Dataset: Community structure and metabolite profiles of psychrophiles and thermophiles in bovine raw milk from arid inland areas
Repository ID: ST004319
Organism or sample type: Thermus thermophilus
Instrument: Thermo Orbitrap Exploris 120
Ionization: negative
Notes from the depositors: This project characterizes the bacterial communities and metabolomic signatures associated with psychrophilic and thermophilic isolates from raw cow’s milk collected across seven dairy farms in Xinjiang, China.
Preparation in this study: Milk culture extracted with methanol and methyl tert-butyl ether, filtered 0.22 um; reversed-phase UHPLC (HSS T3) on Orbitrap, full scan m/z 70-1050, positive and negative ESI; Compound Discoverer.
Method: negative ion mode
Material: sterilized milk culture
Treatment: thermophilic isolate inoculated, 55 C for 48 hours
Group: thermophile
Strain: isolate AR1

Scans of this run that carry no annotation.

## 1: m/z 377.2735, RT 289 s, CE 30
63.1112	999
92.7251	937
116.9297	939
135.2396	888
159.8988	934

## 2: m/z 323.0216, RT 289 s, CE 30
69.5426	685
91.7649	847
122.6729	797
147.4314	999
258.3737	924
295.0583	934
311.4168	861

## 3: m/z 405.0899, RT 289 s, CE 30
58.6290	888
159.7437	999
211.2951	875
284.9995	988
341.6187	883

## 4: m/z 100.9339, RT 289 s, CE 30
55.0190	7
57.0348	30
59.0140	39
73.0298	133
100.9339	999

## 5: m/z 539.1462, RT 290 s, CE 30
80.9657	625
119.8958	162
129.1291	670
213.0965	584
217.0910	565
219.2134	170
281.0544	636
293.3042	178
351.2544	999
387.2046	192

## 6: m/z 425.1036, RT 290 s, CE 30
53.0495	180
108.8666	201
381.1168	999
425.1034	328

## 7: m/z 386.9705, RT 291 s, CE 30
62.3153	248
81.2063	230
116.9291	999
204.0224	232
221.0264	252

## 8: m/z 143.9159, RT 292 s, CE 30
64.0154	68
99.9261	999
100.9263	89
100.9339	122
143.9159	345

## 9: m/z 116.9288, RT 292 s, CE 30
73.0298	9
99.9261	21
116.9289	999

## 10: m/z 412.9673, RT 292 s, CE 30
120.8374	842
243.2734	999
308.1891	833
328.6718	998

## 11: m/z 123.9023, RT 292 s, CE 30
51.9753	62
123.9026	999

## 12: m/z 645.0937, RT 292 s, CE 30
116.9295	999
124.8448	594
149.1523	562
315.8174	583
370.0853	573
525.2534	593
531.3452	621
556.0317	664

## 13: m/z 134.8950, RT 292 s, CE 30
99.9263	5
134.8950	999

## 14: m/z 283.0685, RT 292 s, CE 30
80.9653	999
104.9582	48

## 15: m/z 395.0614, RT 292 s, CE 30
55.5198	868
94.1716	831
116.9291	999
197.9016	933
325.7510	962

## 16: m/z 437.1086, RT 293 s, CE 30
53.5073	856
56.2176	803
79.0024	899
139.7224	999
275.3859	816

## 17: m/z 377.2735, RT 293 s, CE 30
116.9290	999
117.9282	138
179.9226	145
221.2467	149
358.8461	361

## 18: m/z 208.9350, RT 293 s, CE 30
57.5790	935
77.5422	999
85.1138	944

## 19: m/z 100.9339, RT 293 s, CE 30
57.0348	27
59.0140	37
73.0297	108
100.9339	999

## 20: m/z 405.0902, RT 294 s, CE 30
50.7344	359
68.3045	430
103.4627	412
135.7486	377
226.9889	795
244.1727	362
269.0340	999
276.5706	388

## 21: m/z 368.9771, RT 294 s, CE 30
118.9929	134
131.5267	82
168.9897	999

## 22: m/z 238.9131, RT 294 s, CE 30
98.0251	470
98.4157	472
116.9292	999
166.3474	423
187.4906	410
194.9077	942

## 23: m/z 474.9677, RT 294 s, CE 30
52.3094	797
161.7196	714
211.2804	771
380.8598	999

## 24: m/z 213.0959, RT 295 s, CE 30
84.9759	276
127.1135	328
174.8298	110
177.9026	130
213.0959	999

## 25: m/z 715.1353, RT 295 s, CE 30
90.0069	553
384.1289	695
451.0743	999
471.0822	851

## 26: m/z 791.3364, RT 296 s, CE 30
85.0299	952
103.0404	999
209.8501	223
541.0532	213

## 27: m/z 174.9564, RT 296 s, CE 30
44.9984	307
85.0298	97
146.9616	999

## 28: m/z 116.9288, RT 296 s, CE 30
73.0297	6
99.9260	20
116.9288	999

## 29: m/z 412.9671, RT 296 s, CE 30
54.6092	621
76.8594	621
168.0302	689
168.9911	999
276.5467	630
295.4435	631

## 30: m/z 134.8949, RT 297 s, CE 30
134.0478	30
134.8671	81
134.8950	999
134.9222	7
134.9399	7
135.0314	9
135.0457	8

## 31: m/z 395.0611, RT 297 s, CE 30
67.5174	878
149.0554	867
190.0902	849
202.6012	999

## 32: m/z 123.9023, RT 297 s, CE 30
45.8170	69
48.8204	75
92.7174	86
119.4191	80
123.9025	999

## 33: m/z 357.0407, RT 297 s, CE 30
76.6424	75
83.8231	61
99.5342	64
101.0561	58
107.9215	63
150.3727	58
357.0413	999

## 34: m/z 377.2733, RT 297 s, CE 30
63.9362	96
116.9287	999
158.9874	89
182.7914	93
216.9251	91
246.2800	95
333.0826	180
358.8460	101

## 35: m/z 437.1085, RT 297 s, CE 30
65.8104	801
119.1756	738
124.3192	921
171.7989	774
248.6253	761
287.7582	819
331.9122	999

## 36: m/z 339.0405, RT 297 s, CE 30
75.1005	233
79.9575	999
201.0117	241
339.0410	485

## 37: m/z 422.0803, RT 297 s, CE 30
51.1168	413
61.9888	999
70.1309	365

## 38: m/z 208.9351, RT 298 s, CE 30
65.1451	852
86.8266	816
117.5966	999
122.4055	908
126.8769	919

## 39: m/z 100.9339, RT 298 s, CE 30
55.0189	5
57.0347	23
59.0140	30
73.0298	83
100.9339	999

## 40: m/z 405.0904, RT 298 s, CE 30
68.5299	337
133.2527	322
171.7315	360
226.9880	999
269.0326	542
270.4426	369

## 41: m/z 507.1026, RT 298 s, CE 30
76.0704	412
287.0327	547
327.0503	582
400.9360	470
461.0983	999

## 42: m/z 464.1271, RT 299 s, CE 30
52.0041	295
60.0782	296
61.9888	999
67.9298	306
148.8985	317

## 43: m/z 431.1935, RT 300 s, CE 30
68.0582	177
116.9292	229
211.0891	211
272.7990	237
367.0628	200
431.1931	999

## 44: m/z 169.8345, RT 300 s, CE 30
84.9104	124
125.0250	999
132.8686	164
134.8659	496

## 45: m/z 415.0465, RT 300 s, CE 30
72.0721	73
86.0129	79
331.7422	83
415.0472	999

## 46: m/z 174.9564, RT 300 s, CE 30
44.9984	222
59.0141	27
85.0298	34
86.0332	37
99.9261	30
111.0460	28
112.0488	105
116.9291	52
118.9668	87
129.0560	32
130.0237	41
130.0596	134
146.0542	21
146.9617	999
155.9473	23
156.9456	43
174.9564	88

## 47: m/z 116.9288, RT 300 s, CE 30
73.0297	7
99.9260	21
116.9289	999

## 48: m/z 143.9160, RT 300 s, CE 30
99.9261	999
100.9339	177
143.9161	308

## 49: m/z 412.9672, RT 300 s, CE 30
63.4068	951
69.7016	861
71.9796	840
104.8447	999
308.7675	877
320.5910	854

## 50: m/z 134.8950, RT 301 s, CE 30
99.9264	6
134.8951	999

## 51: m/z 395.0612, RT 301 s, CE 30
50.5409	810
62.9637	999
140.4678	875
188.0116	852
